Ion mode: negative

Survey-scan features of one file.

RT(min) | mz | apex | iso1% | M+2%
5.21 | 164.048 | 1.4e1 | - | -
5.21 | 178.983 | 8.1e0 | - | -
5.22 | 102.951 | 2.2e1 | - | -
5.22 | 517.136 | 1.5e1 | - | -
5.22 | 357.132 | 1.0e1 | - | -
5.23 | 823.318 | 2.3e1 | - | -
5.23 | 578.167 | 1.1e1 | - | -
5.23 | 695.151 | 7.1e0 | - | -
5.23 | 429.181 | 9.1e0 | - | -
5.23 | 134.984 | 8.1e0 | - | -
5.23 | 793.319 | 7.1e0 | - | -
5.24 | 662.282 | 5.1e0 | - | -
5.25 | 102.949 | 1.5e1 | - | -
5.26 | 577.159 | 4.6e1 | - | -
5.26 | 121.030 | 3.2e1 | - | -
5.26 | 535.318 | 2.3e1 | - | -
5.26 | 550.066 | 1.6e1 | - | -
5.26 | 979.362 | 1.4e1 | - | -
5.26 | 115.924 | 1.3e1 | - | -
5.27 | 414.095 | 2.9e1 | - | -
5.27 | 537.341 | 1.5e1 | 53 | -
5.28 | 563.006 | 4.4e1 | - | -
5.28 | 557.031 | 1.8e1 | - | -
5.28 | 502.180 | 1.5e1 | - | -
5.28 | 728.048 | 7.1e0 | - | -
5.28 | 381.966 | 7.1e0 | - | -
5.28 | 877.311 | 4.1e0 | - | -
5.29 | 542.051 | 3.7e1 | - | -
5.29 | 504.064 | 2.3e1 | - | -
5.29 | 759.238 | 1.9e1 | - | -
5.29 | 460.082 | 1.7e1 | - | -
5.29 | 207.036 | 1.2e1 | - | -
5.29 | 119.055 | 6.1e0 | - | -
5.29 | 789.230 | 4.6e1 | - | -
5.29 | 482.080 | 2.4e1 | - | -
5.29 | 731.072 | 1.6e1 | - | -
5.29 | 579.023 | 1.1e1 | - | -
5.29 | 701.112 | 7.1e0 | - | -
5.30 | 790.248 | 2.0e1 | - | -
5.30 | 941.185 | 1.8e1 | - | -
5.30 | 461.830 | 1.8e1 | - | -
5.30 | 100.929 | 1.1e1 | - | -
5.30 | 352.143 | 1.0e1 | - | -
5.30 | 161.047 | 4.1e0 | - | -
5.32 | 577.006 | 4.0e1 | - | -
5.32 | 551.155 | 2.1e1 | - | -
5.33 | 133.014 | 2.7e1 | - | -
5.33 | 535.158 | 1.7e1 | - | -
5.33 | 879.256 | 6.9e0 | - | -
5.34 | 115.921 | 1.6e1 | - | -
5.34 | 537.342 | 1.4e1 | - | -
5.34 | 178.977 | 8.7e0 | - | -
5.34 | 634.068 | 1.0e1 | - | -
5.34 | 100.935 | 8.7e0 | - | -
5.35 | 777.346 | 3.1e1 | - | -
5.35 | 875.272 | 2.1e1 | - | -
5.35 | 793.314 | 1.9e1 | - | -
5.35 | 902.293 | 9.1e0 | - | -
5.35 | 874.239 | 7.1e0 | - | -
5.35 | 118.998 | 5.5e0 | - | -
5.36 | 779.329 | 9.2e0 | - | -
5.37 | 582.073 | 1.1e1 | - | -
5.37 | 103.921 | 1.0e1 | - | -
5.38 | 775.301 | 1.0e1 | - | -
5.38 | 401.133 | 9.1e0 | - | -
5.38 | 801.233 | 7.1e0 | - | -
5.40 | 704.274 | 2.6e1 | - | -
5.40 | 484.070 | 2.1e1 | - | -
5.40 | 428.106 | 1.1e1 | - | -
5.40 | 134.986 | 1.1e1 | - | -
5.40 | 179.106 | 3.0e1 | - | -
5.40 | 183.012 | 1.6e1 | - | -
5.40 | 117.929 | 1.0e1 | - | -
5.41 | 484.083 | 2.4e1 | - | -
5.41 | 731.069 | 1.4e1 | - | -
5.41 | 441.072 | 1.0e1 | - | -
5.41 | 112.982 | 6.3e0 | - | -
5.42 | 501.159 | 3.8e1 | - | -
5.42 | 733.084 | 1.4e1 | - | -
5.42 | 205.050 | 1.2e1 | - | -
5.42 | 725.172 | 7.1e0 | - | -
5.43 | 573.163 | 3.6e1 | - | -
5.43 | 613.159 | 3.6e1 | - | -
5.43 | 717.097 | 3.1e1 | - | -
5.44 | 1236.281 | 3.4e1 | - | -
5.44 | 726.078 | 2.0e1 | - | -
5.45 | 367.112 | 4.4e1 | - | -
5.45 | 164.047 | 1.0e1 | - | -
5.45 | 401.122 | 9.1e0 | - | -
5.45 | 681.381 | 3.0e1 | - | -
5.45 | 695.112 | 2.3e1 | - | -
5.45 | 102.950 | 1.9e1 | - | -
5.45 | 115.925 | 1.6e1 | - | -
5.45 | 621.146 | 1.3e1 | - | -
5.45 | 265.080 | 5.1e0 | - | -
5.46 | 134.990 | 1.2e1 | - | -
5.47 | 760.266 | 1.2e1 | - | -
5.48 | 678.152 | 2.1e1 | - | -
5.48 | 660.278 | 1.3e1 | - | -
5.49 | 133.016 | 1.6e1 | - | -
